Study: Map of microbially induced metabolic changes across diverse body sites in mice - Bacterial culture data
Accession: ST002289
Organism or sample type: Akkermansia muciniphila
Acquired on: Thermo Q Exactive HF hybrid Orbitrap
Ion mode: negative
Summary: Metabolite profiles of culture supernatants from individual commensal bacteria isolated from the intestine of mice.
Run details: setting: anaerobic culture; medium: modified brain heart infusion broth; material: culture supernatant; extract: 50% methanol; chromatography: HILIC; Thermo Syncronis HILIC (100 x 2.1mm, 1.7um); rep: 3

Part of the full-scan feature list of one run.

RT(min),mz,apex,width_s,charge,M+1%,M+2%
1.67,220.097,4.7e5,10,1,11,1
1.67,158.081,2.0e5,7,1,6,-
1.67,172.007,1.5e5,4,1,6,-
1.68,128.017,4.7e5,4,1,4,3
1.68,134.894,4.2e5,55,-,-,-
1.72,117.042,3.6e5,3,-,-,-
1.73,105.989,2.0e5,12,-,-,-
1.75,117.042,3.8e5,2,-,-,-
1.75,116.996,3.3e5,4,-,-,-
1.76,126.904,5.5e5,34,-,-,-
1.77,116.995,4.5e5,2,-,-,-
1.78,117.042,4.4e5,2,1,5,-
1.82,216.943,5.6e6,15,1,4,-
1.82,73.029,4.1e6,8,1,3,-
1.82,217.943,6.4e5,15,-,-,-
1.82,214.949,2.9e5,15,1,5,-
1.82,273.000,1.2e5,18,1,12,9
1.83,117.019,7.8e7,15,1,0,1
1.83,118.022,3.4e6,15,-,-,-
1.83,99.008,1.6e6,15,-,-,-
1.88,117.042,3.9e5,6,-,-,-
1.88,116.996,3.4e5,3,1,5,-
1.88,218.942,1.5e5,15,-,-,-
1.89,117.042,4.2e5,3,-,-,-
1.90,135.970,7.4e5,15,1,2,-
1.90,257.027,7.3e5,19,1,8,-
1.90,116.995,4.3e5,2,-,-,-
1.91,117.042,2.3e5,3,-,-,-
1.94,117.042,2.4e5,3,-,-,-
1.94,116.995,2.3e5,4,-,-,-
1.96,116.995,2.4e5,8,-,-,-
2.02,178.050,1.7e5,8,1,8,-
2.32,119.034,2.3e6,17,1,0,1
2.32,225.087,2.3e6,16,1,11,-
2.33,241.118,8.5e5,20,1,12,1
2.55,99.925,1.8e5,49,-,-,-
2.56,206.081,2.6e6,14,1,12,1
2.68,190.053,2.5e6,14,1,8,4
2.68,130.050,3.5e5,14,1,5,1
2.89,122.024,3.3e5,16,1,6,-
2.93,228.032,1.9e5,13,1,11,4
2.94,259.074,1.3e5,20,1,11,4
3.19,83.025,1.6e5,4,1,3,-
3.21,227.103,1.0e6,12,1,11,1
3.21,328.077,2.9e5,17,1,12,2
3.22,131.071,2.0e5,10,1,4,-
3.23,84.009,6.7e5,7,1,3,-
3.23,183.933,5.9e5,14,1,3,3
3.23,202.071,2.1e5,4,1,7,-
3.23,117.055,1.8e5,13,1,5,-
3.24,139.944,1.2e5,27,-,-,-
3.26,243.061,8.8e5,16,1,9,1
3.26,289.066,5.7e5,17,1,10,1
3.26,99.925,3.7e5,13,-,-,-
3.26,258.097,2.0e5,8,1,10,-
3.26,279.037,1.2e5,11,1,9,28
3.27,115.920,4.2e6,51,-,-,-
3.27,116.920,4.6e5,42,1,6,2
3.27,200.858,2.7e5,12,-,-,-
3.27,113.926,2.1e5,48,-,-,-
3.27,142.928,1.4e5,29,-,-,-
3.28,234.819,1.3e5,8,-,-,-
3.34,225.087,1.2e6,11,1,11,1
3.34,114.019,5.8e5,8,1,4,-
3.37,211.071,9.2e5,10,1,9,1
3.41,218.102,1.6e5,25,-,-,-
3.41,275.102,1.4e5,11,1,15,-
3.41,118.004,1.2e5,5,1,5,-
3.44,213.087,5.5e5,9,1,9,1
3.46,90.009,3.0e5,6,1,3,-
3.48,105.960,4.8e5,7,-,-,-
3.50,126.904,4.5e5,13,-,-,-
3.51,244.081,6.6e5,7,1,9,1
3.51,200.092,1.8e5,7,1,7,-
3.55,105.989,4.2e5,10,-,-,-
3.59,261.087,3.5e5,8,1,13,-
3.60,245.059,2.3e5,7,1,9,5
3.66,187.006,2.0e5,6,1,6,3
3.67,199.071,2.8e6,9,1,9,1
3.67,315.118,6.5e5,7,1,14,1
3.67,130.087,4.5e5,9,1,5,-
3.67,173.092,2.9e5,8,1,6,-
3.72,151.025,3.2e6,11,1,5,-
3.76,57.975,5.6e5,7,-,-,-
3.83,75.008,2.1e5,48,-,-,-
3.85,137.035,6.1e5,10,1,6,-
3.87,116.071,1.6e5,6,1,4,-
3.90,149.045,2.5e5,14,1,5,-
3.90,218.816,2.4e5,18,-,-,-
3.90,239.076,2.3e5,10,1,7,-
3.90,220.813,2.1e5,20,-,-,-
3.91,135.970,2.9e5,16,-,-,-
3.93,157.900,1.4e6,17,1,1,4
3.93,210.087,2.4e5,9,1,8,-
3.93,158.900,1.4e5,12,1,6,4
3.94,57.975,2.4e6,5,1,1,6
3.94,178.880,9.6e5,12,1,2,46
3.94,264.828,7.8e5,4,1,3,32
3.94,287.835,7.4e5,4,1,3,17
3.94,241.822,4.0e5,10,1,2,59
3.94,199.880,3.2e5,4,-,-,-
3.96,188.056,5.5e5,7,1,6,-
3.96,192.033,3.8e5,7,1,5,3
3.99,172.061,1.6e5,7,1,6,-
4.04,197.807,6.4e5,11,-,-,-
4.04,99.925,5.1e5,44,-,-,-
4.04,195.810,5.1e5,11,1,2,-
4.04,199.804,3.1e5,11,1,2,-
4.04,274.118,1.4e5,7,1,12,-
4.04,249.087,1.3e5,7,1,11,-
4.05,216.050,5.6e5,8,1,7,1
4.05,164.071,2.3e5,6,1,7,-
4.05,207.076,2.2e5,6,1,11,-
4.08,157.011,1.4e5,56,-,-,-
4.10,247.809,1.3e5,18,-,-,-
4.11,119.976,3.0e5,6,-,-,-
4.12,241.082,2.8e5,6,1,9,-
4.13,115.003,4.6e5,7,1,4,-
4.13,354.202,1.9e5,10,1,19,-
4.14,222.076,3.0e5,5,1,10,-
4.15,316.738,1.9e5,13,-,-,-
4.15,295.066,1.3e5,6,1,9,-
4.16,126.904,8.4e5,21,-,-,-
4.16,306.967,1.2e5,11,1,8,-
4.18,89.024,3.5e6,34,-,-,-
4.18,57.975,1.9e6,5,-,-,-
4.18,243.967,6.2e5,37,-,-,-
4.18,136.891,3.1e5,17,-,-,-
4.18,59.013,2.7e5,5,-,-,-
4.18,158.900,1.2e5,8,-,-,-
4.19,134.894,9.6e5,17,-,-,-
4.19,160.061,2.6e5,8,1,5,-
4.20,211.071,2.4e5,9,1,9,-
4.21,131.034,1.6e5,16,-,-,-
4.22,185.056,1.2e6,9,-,-,-
4.22,71.014,6.9e5,16,-,-,-
4.22,143.034,5.1e5,15,1,5,-
4.22,101.024,4.7e5,19,1,3,-
4.22,365.118,2.6e5,7,1,13,-
4.22,117.019,1.3e5,54,-,-,-
4.23,179.055,5.3e6,15,1,0,1
4.23,269.086,8.1e5,16,1,10,2
4.23,161.045,6.6e5,16,1,5,-
4.23,113.024,6.1e5,14,1,5,-
4.23,278.980,1.5e5,13,1,9,-
4.23,188.948,1.5e5,37,-,-,-
4.23,90.027,1.2e5,59,-,-,-
4.24,57.975,2.6e6,6,1,1,5
4.24,215.032,1.6e6,13,1,6,32
4.24,225.060,1.4e6,15,1,7,2
4.24,157.900,1.4e6,13,1,1,2
4.24,178.880,1.4e6,13,1,2,45
4.24,264.071,8.3e5,18,1,9,-
4.24,264.828,4.5e5,8,1,2,22
4.24,287.835,4.5e5,7,1,3,15
4.24,180.059,3.5e5,15,1,3,-
4.24,333.998,2.8e5,13,1,9,-
4.24,82.954,2.7e5,7,-,-,-
4.24,119.034,2.1e5,17,1,4,-
4.24,199.880,2.1e5,9,-,-,-
4.24,241.822,1.8e5,13,-,-,-
4.24,158.900,1.6e5,5,1,4,-
4.25,116.928,7.8e5,114,-,-,-
4.25,59.013,3.1e5,11,-,-,-
4.25,340.186,3.0e5,9,1,16,-
4.26,89.024,3.6e6,28,-,-,-
4.27,87.008,1.3e5,19,-,-,-
4.30,309.118,7.9e5,9,1,11,2
4.30,135.970,1.9e5,15,-,-,-
4.32,129.055,4.1e6,11,1,6,1
4.34,119.975,7.4e5,10,1,2,3
4.34,302.065,2.8e5,7,1,10,31
4.34,351.104,2.2e5,7,1,12,-
4.34,197.042,2.0e5,10,1,9,-
4.34,171.946,1.6e5,58,-,-,-
4.34,266.088,1.6e5,7,1,10,-
4.34,61.988,1.5e5,25,-,-,-
4.34,396.151,1.4e5,6,1,18,-
4.35,312.093,2.6e6,8,1,12,-
4.35,134.047,2.9e5,7,1,5,-
4.36,409.144,1.5e5,6,1,15,-
4.40,229.082,1.7e6,7,1,10,1
4.41,155.873,1.5e5,23,-,-,-
4.43,192.033,6.1e5,6,1,6,4
4.44,135.031,3.8e6,6,1,5,-
4.46,326.171,6.7e5,6,1,14,-
4.49,241.118,1.7e6,4,1,11,1
4.49,409.244,1.4e5,9,1,21,-
4.50,194.102,1.9e5,16,1,7,-
4.50,276.098,1.6e5,6,1,12,-
4.52,112.985,6.1e5,61,1,2,-
4.52,190.928,3.5e5,45,-,-,-
4.54,146.938,2.8e5,48,1,2,-
4.54,214.082,1.3e5,7,1,7,-
4.54,218.816,1.3e5,13,-,-,-
4.54,220.813,1.2e5,13,-,-,-
4.55,170.056,1.8e5,9,1,5,-
4.56,241.082,1.4e5,6,1,8,-
4.57,291.097,1.9e5,5,1,12,-
4.60,483.244,3.5e5,3,1,20,-
